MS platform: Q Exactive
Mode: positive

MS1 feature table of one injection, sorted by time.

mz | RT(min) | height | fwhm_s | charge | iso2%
219.061 | 9.51 | 1.9e5 | 18 | - | -
294.081 | 9.51 | 1.6e5 | 12 | - | -
438.105 | 9.51 | 1.2e5 | 9 | - | -
255.058 | 9.51 | 1.1e5 | 7 | - | -
199.080 | 9.51 | 1.0e5 | 6 | - | -
550.065 | 9.51 | 1.0e5 | 9 | - | -
117.066 | 9.51 | 9.8e4 | 12 | - | -
245.076 | 9.51 | 7.7e4 | 7 | - | -
311.095 | 9.54 | 3.5e5 | 7 | - | -
290.067 | 9.54 | 2.9e5 | 7 | - | -
92.046 | 9.54 | 2.5e5 | 7 | - | -
134.045 | 9.54 | 2.4e5 | 9 | - | -
88.112 | 9.54 | 1.5e5 | 16 | - | -
178.071 | 9.54 | 1.2e5 | 13 | - | -
160.061 | 9.54 | 1.2e5 | 7 | - | -
109.054 | 9.54 | 1.1e5 | 6 | - | -
250.093 | 9.56 | 3.8e5 | 15 | - | -
281.061 | 9.56 | 2.8e5 | 31 | - | -
400.081 | 9.56 | 2.3e5 | 4 | - | -
86.096 | 9.56 | 1.9e5 | 6 | - | -
396.093 | 9.56 | 1.7e5 | 12 | - | -
89.055 | 9.56 | 1.3e5 | 9 | - | -
172.116 | 9.56 | 1.2e5 | 15 | - | -
244.190 | 9.56 | 1.0e5 | 12 | - | -
364.104 | 9.56 | 9.7e4 | 10 | - | -
129.103 | 9.56 | 5.3e4 | 9 | - | -
507.113 | 9.59 | 4.1e5 | 7 | - | -
238.045 | 9.59 | 4.0e5 | 6 | - | -
85.028 | 9.59 | 3.9e5 | 15 | - | -
267.097 | 9.59 | 3.4e5 | 9 | - | -
170.043 | 9.59 | 1.9e5 | 9 | - | -
198.053 | 9.59 | 1.8e5 | 9 | - | -
244.165 | 9.59 | 1.5e5 | 40 | - | -
249.108 | 9.59 | 1.5e5 | 18 | - | -
251.185 | 9.59 | 1.4e5 | 7 | - | -
148.050 | 9.61 | 3.2e5 | 18 | - | -
566.106 | 9.61 | 2.9e5 | 6 | - | -
130.207 | 9.61 | 1.1e5 | 18 | - | -
130.090 | 9.63 | 4.0e5 | 22 | - | -
148.070 | 9.63 | 2.7e5 | 19 | - | -
71.073 | 9.63 | 2.4e5 | 6 | - | -
425.044 | 9.63 | 1.7e5 | 16 | - | -
80.973 | 9.63 | 1.5e5 | 9 | - | -
184.050 | 9.66 | 3.7e5 | 7 | - | -
187.081 | 9.68 | 2.8e5 | 16 | - | -
353.108 | 9.68 | 2.4e5 | 16 | - | -
103.058 | 9.71 | 4.4e5 | 19 | - | -
184.336 | 9.71 | 3.4e5 | 19 | - | -
331.126 | 9.71 | 1.5e5 | 16 | - | -
173.201 | 9.71 | 1.4e5 | 92 | - | -
572.186 | 9.73 | 4.6e5 | 12 | - | -
71.073 | 9.73 | 4.6e5 | 10 | - | -
317.082 | 9.73 | 2.6e5 | 16 | - | -
166.063 | 9.73 | 1.9e5 | 16 | - | -
74.060 | 9.73 | 1.5e5 | 13 | - | -
122.097 | 9.76 | 4.7e5 | 80 | - | -
184.338 | 9.76 | 4.1e5 | 13 | - | -
183.811 | 9.76 | 4.0e5 | 15 | - | -
80.973 | 9.76 | 3.8e5 | 9 | - | -
263.054 | 9.76 | 2.4e5 | 13 | - | -
149.023 | 9.78 | 4.4e5 | 521 | - | -
172.061 | 9.78 | 3.0e5 | 23 | - | -
91.783 | 9.78 | 1.3e5 | 10 | - | -
249.108 | 9.80 | 2.5e5 | 12 | - | -
115.050 | 9.80 | 1.9e5 | 41 | - | -
72.081 | 9.80 | 1.1e5 | 15 | - | -
146.165 | 9.83 | 3.1e5 | 40 | - | -
183.808 | 9.83 | 2.6e5 | 22 | - | -
119.090 | 9.85 | 1.8e5 | 41 | - | -
102.128 | 9.85 | 1.8e5 | 38 | - | -
166.026 | 9.85 | 1.4e5 | 18 | - | -
105.110 | 9.85 | 1.2e5 | 13 | - | -
81.045 | 9.85 | 7.9e4 | 55 | - | -
184.041 | 9.88 | 2.3e5 | 12 | - | -
71.073 | 9.88 | 2.2e5 | 12 | - | -
307.063 | 9.88 | 1.3e5 | 12 | - | -
336.139 | 9.90 | 2.1e5 | 10 | - | -
230.140 | 9.90 | 1.5e5 | 176 | - | -
414.104 | 9.93 | 4.2e5 | 44 | - | -
189.196 | 9.93 | 3.0e5 | 73 | - | -
263.049 | 9.93 | 2.5e5 | 22 | - | -
74.096 | 9.93 | 1.5e5 | 81 | - | -
485.129 | 9.93 | 1.3e5 | 13 | - | -
536.166 | 9.93 | 1.2e5 | 30 | - | -
116.034 | 9.95 | 2.7e5 | 13 | - | -
264.047 | 9.95 | 2.1e5 | 38 | - | -
263.087 | 9.95 | 2.0e5 | 16 | - | -
129.066 | 9.95 | 8.6e4 | 72 | - | -
92.046 | 9.95 | 8.0e4 | 15 | - | -
202.180 | 9.95 | 7.5e4 | 78 | - | -
121.045 | 9.95 | 5.9e4 | 10 | - | -
74.024 | 9.98 | 1.3e5 | 10 | - | -
251.185 | 9.98 | 1.2e5 | 465 | - | -
400.050 | 9.98 | 1.1e5 | 10 | - | -
234.097 | 9.98 | 1.1e5 | 16 | - | -
129.139 | 9.98 | 6.4e4 | 15 | - | -
124.040 | 9.98 | 5.2e4 | 34 | - | -
355.137 | 10.00 | 1.4e5 | 10 | - | -
364.073 | 10.00 | 1.3e5 | 10 | - | -
386.054 | 10.00 | 1.3e5 | 9 | - | -
280.102 | 10.00 | 1.0e5 | 27 | - | -
111.055 | 10.00 | 7.2e4 | 31 | - | -
393.290 | 10.00 | 7.0e4 | 30 | - | -
228.232 | 10.00 | 5.6e4 | 51 | - | -
100.076 | 10.00 | 5.5e4 | 7 | - | -
320.074 | 10.00 | 4.1e4 | 12 | - | -
378.068 | 10.03 | 4.6e5 | 10 | - | -
101.071 | 10.03 | 1.6e5 | 36 | - | -
364.148 | 10.03 | 1.5e5 | 12 | - | -
130.089 | 10.03 | 8.0e4 | 19 | - | -
148.074 | 10.03 | 7.7e4 | 22 | - | -
72.044 | 10.03 | 6.3e4 | 30 | - | -
159.186 | 10.03 | 5.7e4 | 9 | - | -
158.081 | 10.03 | 5.6e4 | 63 | - | -
195.003 | 10.05 | 2.2e5 | 12 | - | -
489.114 | 10.05 | 1.8e5 | 12 | - | -
184.097 | 10.05 | 1.6e5 | 9 | - | -
234.077 | 10.05 | 1.2e5 | 16 | - | -
356.087 | 10.05 | 1.2e5 | 12 | - | -
398.082 | 10.05 | 7.7e4 | 13 | - | -
383.159 | 10.05 | 6.5e4 | 12 | - | -
138.055 | 10.05 | 6.3e4 | 15 | - | -
216.985 | 10.05 | 6.3e4 | 12 | - | -
150.128 | 10.05 | 5.7e4 | 157 | - | -
250.998 | 10.05 | 4.9e4 | 9 | - | -
126.066 | 10.05 | 4.3e4 | 12 | - | -
184.010 | 10.08 | 3.4e5 | 18 | - | -
611.101 | 10.08 | 2.4e5 | 13 | 1 | -
123.055 | 10.08 | 1.2e5 | 152 | - | -
271.103 | 10.08 | 1.2e5 | 13 | - | -
392.170 | 10.08 | 1.1e5 | 9 | - | -
339.103 | 10.08 | 7.6e4 | 21 | - | -
399.250 | 10.08 | 6.4e4 | 54 | - | -
128.071 | 10.08 | 5.6e4 | 100 | - | -
328.125 | 10.08 | 5.1e4 | 12 | - | -
147.092 | 10.08 | 4.8e4 | 64 | - | -
86.096 | 10.10 | 1.8e5 | 6 | - | -
473.189 | 10.10 | 1.4e5 | 13 | - | -
633.084 | 10.10 | 1.2e5 | 12 | - | -
180.080 | 10.10 | 1.0e5 | 13 | - | -
273.119 | 10.10 | 8.0e4 | 7 | - | -
301.052 | 10.10 | 6.4e4 | 15 | - | -
391.097 | 10.10 | 5.8e4 | 22 | - | -
170.117 | 10.10 | 5.1e4 | 33 | - | -
383.038 | 10.10 | 5.1e4 | 18 | - | -
362.071 | 10.10 | 4.0e4 | 21 | - | -
120.066 | 10.12 | 3.7e5 | 63 | - | -
329.005 | 10.12 | 1.2e5 | 81 | - | -
310.113 | 10.12 | 1.1e5 | 27 | - | -
491.032 | 10.12 | 9.0e4 | 18 | - | -
220.082 | 10.12 | 8.8e4 | 19 | - | -
266.106 | 10.12 | 7.2e4 | 36 | - | -
450.018 | 10.15 | 2.9e5 | 13 | - | -
247.092 | 10.15 | 1.0e5 | 33 | - | -
288.064 | 10.15 | 6.8e4 | 12 | - | -
350.089 | 10.15 | 6.6e4 | 19 | - | -
130.057 | 10.15 | 6.4e4 | 22 | - | -
125.038 | 10.15 | 5.1e4 | 16 | - | -
450.005 | 10.15 | 4.9e4 | 12 | - | -
642.031 | 10.15 | 4.7e4 | 9 | - | -
378.082 | 10.15 | 4.6e4 | 12 | - | -
365.082 | 10.15 | 4.5e4 | 15 | - | -
166.065 | 10.17 | 1.1e5 | 13 | - | -
302.087 | 10.17 | 1.1e5 | 18 | - | -
306.075 | 10.20 | 1.6e5 | 28 | - | -
129.102 | 10.20 | 8.0e4 | 102 | - | -
213.160 | 10.20 | 7.6e4 | 490 | - | -
232.081 | 10.20 | 6.2e4 | 28 | - | -
419.060 | 10.20 | 5.5e4 | 24 | - | -
394.078 | 10.20 | 5.4e4 | 21 | - | -
166.015 | 10.20 | 4.7e4 | 21 | - | -
97.028 | 10.20 | 4.4e4 | 7 | - | -
325.043 | 10.20 | 4.2e4 | 10 | - | -
256.094 | 10.20 | 4.0e4 | 16 | - | -
88.076 | 10.22 | 2.1e5 | 366 | - | -
755.140 | 10.22 | 2.0e5 | 12 | 1 | -
86.096 | 10.22 | 1.6e5 | 18 | - | -
460.110 | 10.22 | 1.5e5 | 52 | - | -
90.055 | 10.22 | 9.4e4 | 146 | - | -
773.150 | 10.22 | 7.5e4 | 13 | - | -
239.148 | 10.22 | 7.1e4 | 138 | - | -
148.109 | 10.22 | 7.0e4 | 24 | - | -
132.077 | 10.22 | 6.8e4 | 25 | - | -
143.082 | 10.22 | 5.7e4 | 16 | - | -
421.335 | 10.22 | 5.7e4 | 42 | - | -
208.154 | 10.22 | 5.7e4 | 225 | - | -
70.065 | 10.22 | 5.5e4 | 21 | - | -
185.092 | 10.22 | 5.3e4 | 39 | - | -
237.169 | 10.22 | 5.1e4 | 15 | - | -
459.113 | 10.22 | 4.8e4 | 7 | - | -
912.163 | 10.22 | 4.6e4 | 9 | - | -
127.050 | 10.22 | 4.6e4 | 69 | - | -
190.050 | 10.22 | 4.3e4 | 9 | - | -
87.092 | 10.22 | 4.3e4 | 48 | - | -
341.028 | 10.22 | 4.1e4 | 36 | - | -
405.009 | 10.25 | 2.6e5 | 16 | - | -
158.154 | 10.25 | 1.9e5 | 87 | - | -
178.123 | 10.25 | 1.7e5 | 95 | - | -
646.044 | 10.25 | 9.3e4 | 21 | - | -
130.011 | 10.25 | 6.6e4 | 36 | - | -
287.087 | 10.25 | 6.3e4 | 13 | - | -
209.077 | 10.25 | 5.8e4 | 52 | - | -
152.047 | 10.25 | 5.5e4 | 67 | - | -
148.013 | 10.25 | 5.4e4 | 37 | - | -
127.087 | 10.25 | 5.2e4 | 27 | - | -
449.337 | 10.25 | 5.0e4 | 63 | - | -
147.055 | 10.25 | 4.8e4 | 25 | - | -
248.170 | 10.25 | 4.1e4 | 10 | - | -
144.066 | 10.27 | 3.4e5 | 16 | - | -
422.036 | 10.27 | 3.2e5 | 13 | - | -
615.154 | 10.27 | 2.3e5 | 13 | 1 | -
253.067 | 10.27 | 6.1e4 | 28 | - | -
315.058 | 10.27 | 6.0e4 | 10 | - | -
87.055 | 10.27 | 5.7e4 | 75 | - | -
85.028 | 10.27 | 5.0e4 | 19 | - | -
436.066 | 10.27 | 4.9e4 | 12 | - | -
125.000 | 10.30 | 4.5e5 | 12 | - | -
184.140 | 10.30 | 3.6e5 | 21 | - | -
791.154 | 10.30 | 2.7e5 | 16 | 1 | -
168.066 | 10.30 | 1.9e5 | 12 | - | -
324.058 | 10.30 | 1.6e5 | 12 | - | -
260.053 | 10.30 | 1.3e5 | 12 | - | -
126.055 | 10.30 | 1.1e5 | 13 | - | -
205.046 | 10.30 | 1.0e5 | 15 | - | -
813.134 | 10.30 | 1.0e5 | 18 | - | -
426.991 | 10.30 | 8.8e4 | 13 | - | -
368.112 | 10.30 | 8.6e4 | 10 | - | -
241.154 | 10.30 | 5.8e4 | 18 | - | -
412.089 | 10.30 | 5.7e4 | 25 | - | -
461.358 | 10.30 | 5.7e4 | 93 | - | -
96.044 | 10.30 | 5.1e4 | 37 | - | -
70.007 | 10.30 | 5.0e4 | 6 | - | -
279.093 | 10.30 | 5.0e4 | 34 | - | -
262.151 | 10.30 | 4.9e4 | 27 | - | -
97.028 | 10.30 | 4.7e4 | 6 | - | -
129.077 | 10.30 | 4.7e4 | 105 | - | -
441.162 | 10.30 | 4.6e4 | 21 | - | -
236.124 | 10.30 | 4.2e4 | 10 | - | -
235.056 | 10.32 | 1.2e5 | 28 | - | -
338.119 | 10.32 | 1.2e5 | 15 | - | -
199.181 | 10.32 | 1.1e5 | 512 | - | -
324.092 | 10.32 | 1.1e5 | 27 | - | -
136.112 | 10.32 | 7.3e4 | 174 | - | -
480.073 | 10.32 | 7.3e4 | 19 | - | -
71.073 | 10.32 | 7.3e4 | 13 | - | -
760.582 | 10.32 | 5.5e4 | 21 | - | -
274.092 | 10.32 | 5.1e4 | 6 | - | -
113.046 | 10.32 | 5.0e4 | 15 | - | -
309.227 | 10.32 | 4.8e4 | 97 | - | -
259.092 | 10.32 | 4.8e4 | 16 | - | -
129.018 | 10.32 | 4.3e4 | 22 | - | -
668.026 | 10.32 | 4.1e4 | 6 | - | -
230.066 | 10.35 | 4.1e5 | 18 | - | -
174.040 | 10.35 | 2.7e5 | 19 | - | -
652.052 | 10.35 | 2.5e5 | 18 | 1 | -
323.108 | 10.35 | 2.3e5 | 16 | - | -
203.066 | 10.35 | 7.4e4 | 58 | - | -
80.973 | 10.35 | 6.6e4 | 9 | - | -
320.061 | 10.35 | 5.9e4 | 7 | - | -
139.050 | 10.35 | 4.6e4 | 154 | - | -
340.028 | 10.37 | 4.6e5 | 37 | - | -
224.076 | 10.37 | 3.5e5 | 42 | 1 | -
757.088 | 10.37 | 2.0e5 | 13 | - | -
248.076 | 10.37 | 1.8e5 | 16 | - | -
356.058 | 10.37 | 1.4e5 | 12 | - | -
322.017 | 10.37 | 8.9e4 | 22 | - | -
231.061 | 10.37 | 8.1e4 | 18 | - | -
164.128 | 10.37 | 7.9e4 | 42 | - | -
325.075 | 10.37 | 7.2e4 | 13 | - | -
153.066 | 10.37 | 6.6e4 | 24 | - | -
296.097 | 10.37 | 6.3e4 | 28 | - | -
112.039 | 10.37 | 6.2e4 | 31 | - | -
390.102 | 10.37 | 5.3e4 | 10 | - | -
283.114 | 10.37 | 4.7e4 | 33 | - | -
395.093 | 10.37 | 4.4e4 | 10 | - | -
241.031 | 10.40 | 4.4e5 | 13 | - | -
856.126 | 10.40 | 1.1e5 | 9 | - | -
360.113 | 10.40 | 1.0e5 | 21 | - | -
236.077 | 10.40 | 5.9e4 | 25 | - | -
537.167 | 10.40 | 5.3e4 | 34 | - | -
224.018 | 10.40 | 5.1e4 | 16 | - | -
284.197 | 10.40 | 5.0e4 | 63 | - | -
156.029 | 10.40 | 4.6e4 | 19 | - | -
215.066 | 10.40 | 4.2e4 | 18 | - | -
148.069 | 10.40 | 4.1e4 | 16 | - | -
277.139 | 10.42 | 3.2e5 | 12 | - | -
208.044 | 10.42 | 2.4e5 | 22 | - | -
248.042 | 10.42 | 2.3e5 | 13 | - | -
275.087 | 10.42 | 2.2e5 | 10 | - | -
428.084 | 10.42 | 1.8e5 | 21 | - | -
218.077 | 10.42 | 1.6e5 | 16 | - | -
217.107 | 10.42 | 6.4e4 | 36 | - | -
233.065 | 10.42 | 5.3e4 | 12 | - | -
347.167 | 10.42 | 5.0e4 | 9 | - | -
417.044 | 10.42 | 4.9e4 | 25 | - | -
151.097 | 10.42 | 4.6e4 | 51 | - | -
433.040 | 10.42 | 4.2e4 | 27 | - | -
290.098 | 10.42 | 3.9e4 | 15 | - | -
235.092 | 10.45 | 3.8e5 | 15 | - | -
251.041 | 10.45 | 3.7e5 | 13 | - | -
271.027 | 10.45 | 2.7e5 | 13 | - | -
442.099 | 10.45 | 2.0e5 | 51 | 1 | -
233.077 | 10.45 | 1.8e5 | 136 | - | -
272.087 | 10.45 | 1.8e5 | 24 | - | -
88.112 | 10.45 | 1.4e5 | 97 | - | -
424.089 | 10.45 | 1.3e5 | 19 | - | -
190.108 | 10.45 | 1.1e5 | 188 | - | -
418.139 | 10.45 | 7.6e4 | 15 | - | -
260.076 | 10.45 | 7.2e4 | 36 | - | -
268.103 | 10.45 | 6.9e4 | 19 | - | -
277.103 | 10.45 | 6.6e4 | 15 | - | -
446.094 | 10.45 | 6.6e4 | 21 | - | -
253.103 | 10.45 | 6.4e4 | 18 | - | -
250.044 | 10.45 | 6.3e4 | 13 | - | -
213.048 | 10.45 | 6.1e4 | 21 | - | -
251.087 | 10.45 | 6.0e4 | 9 | - | -
193.082 | 10.45 | 5.4e4 | 10 | - | -
130.088 | 10.45 | 5.2e4 | 19 | - | -
116.034 | 10.45 | 4.5e4 | 16 | - | -
146.045 | 10.45 | 4.4e4 | 19 | - | -
344.052 | 10.47 | 4.6e5 | 15 | 1 | -
233.027 | 10.47 | 3.3e5 | 18 | - | -
292.113 | 10.47 | 1.7e5 | 13 | - | -
365.069 | 10.47 | 1.4e5 | 27 | - | -
309.094 | 10.47 | 1.2e5 | 38 | - | -
360.026 | 10.47 | 8.7e4 | 10 | - | -
256.030 | 10.47 | 7.6e4 | 16 | - | -
345.115 | 10.47 | 5.9e4 | 13 | - | -
148.055 | 10.47 | 5.8e4 | 7 | - | -
161.165 | 10.47 | 5.6e4 | 50 | - | -
441.103 | 10.47 | 5.4e4 | 34 | - | -
441.116 | 10.47 | 5.0e4 | 19 | - | -
423.092 | 10.47 | 4.9e4 | 15 | - | -
274.274 | 10.47 | 4.9e4 | 96 | - | -
385.022 | 10.47 | 4.1e4 | 9 | - | -
174.998 | 10.50 | 6.3e4 | 34 | - | -
311.095 | 10.50 | 6.3e4 | 42 | - | -
465.065 | 10.50 | 5.8e4 | 45 | - | -
236.998 | 10.50 | 5.5e4 | 36 | - | -
237.108 | 10.50 | 5.1e4 | 36 | - | -
447.055 | 10.50 | 5.1e4 | 30 | - | -
287.001 | 10.50 | 4.6e4 | 13 | - | -
291.082 | 10.50 | 4.3e4 | 16 | - | -
92.071 | 10.52 | 2.8e5 | 27 | - | -
255.009 | 10.52 | 1.7e5 | 22 | - | -
206.066 | 10.52 | 1.6e5 | 17 | - | -
187.071 | 10.52 | 1.4e5 | 16 | - | -
349.054 | 10.52 | 9.1e4 | 12 | - | -
276.082 | 10.52 | 8.0e4 | 21 | - | -
209.003 | 10.55 | 6.2e4 | 11 | - | -
70.065 | 10.55 | 4.9e4 | 14 | - | -
766.776 | 10.55 | 4.8e4 | 9 | - | -
400.147 | 10.55 | 4.6e4 | 18 | - | -
426.021 | 10.55 | 4.6e4 | 12 | - | -
262.103 | 10.57 | 3.0e5 | 26 | - | -
232.140 | 10.57 | 2.6e5 | 17 | 1 | -
137.046 | 10.57 | 5.1e4 | 16 | - | -
204.135 | 10.60 | 1.0e5 | 21 | - | -
204.050 | 10.60 | 8.9e4 | 18 | - | -
414.077 | 10.60 | 6.5e4 | 12 | - | -
221.077 | 10.65 | 3.7e5 | 18 | 1 | -
146.165 | 10.65 | 2.5e5 | 23 | - | -
243.058 | 10.65 | 4.0e4 | 8 | - | -
70.065 | 10.67 | 9.3e4 | 12 | - | -
333.066 | 10.67 | 7.6e4 | 12 | - | -
250.051 | 10.67 | 6.0e4 | 33 | - | -
263.138 | 10.67 | 5.5e4 | 8 | - | -
404.060 | 10.67 | 4.5e4 | 23 | - | -
263.136 | 10.67 | 4.2e4 | 8 | - | -
231.011 | 10.70 | 3.5e5 | 20 | - | -
234.077 | 10.70 | 2.8e5 | 24 | - | -
319.161 | 10.70 | 1.1e5 | 14 | - | -
129.139 | 10.70 | 6.3e4 | 20 | - | -
164.055 | 10.70 | 6.1e4 | 17 | - | -
264.121 | 10.70 | 5.9e4 | 9 | - | -
178.071 | 10.70 | 5.8e4 | 94 | - | -
157.080 | 10.70 | 5.1e4 | 24 | - | -
270.069 | 10.70 | 4.6e4 | 12 | - | -
301.053 | 10.70 | 4.2e4 | 20 | - | -
335.073 | 10.72 | 4.7e5 | 12 | 1 | -
290.145 | 10.72 | 2.6e5 | 12 | - | -
244.067 | 10.72 | 9.3e4 | 14 | - | -
243.026 | 10.72 | 5.6e4 | 20 | - | -
324.058 | 10.72 | 5.3e4 | 20 | - | -
379.072 | 10.72 | 4.7e4 | 15 | - | -
314.108 | 10.72 | 4.7e4 | 17 | - | -
159.186 | 10.72 | 4.6e4 | 58 | - | -
351.077 | 10.72 | 4.3e4 | 12 | - | -
246.985 | 10.72 | 4.0e4 | 18 | - | -
244.079 | 10.75 | 4.4e5 | 12 | 1 | -
230.027 | 10.75 | 2.1e5 | 15 | - | -
214.032 | 10.75 | 1.5e5 | 17 | - | -
387.070 | 10.75 | 1.4e5 | 12 | - | -
281.030 | 10.75 | 1.3e5 | 12 | - | -
283.019 | 10.75 | 8.4e4 | 12 | - | -
246.001 | 10.75 | 7.5e4 | 15 | - | -
338.076 | 10.75 | 6.3e4 | 14 | - | -
198.098 | 10.75 | 4.7e4 | 15 | - | -
307.026 | 10.75 | 4.3e4 | 11 | - | -
424.103 | 10.75 | 4.1e4 | 14 | - | -
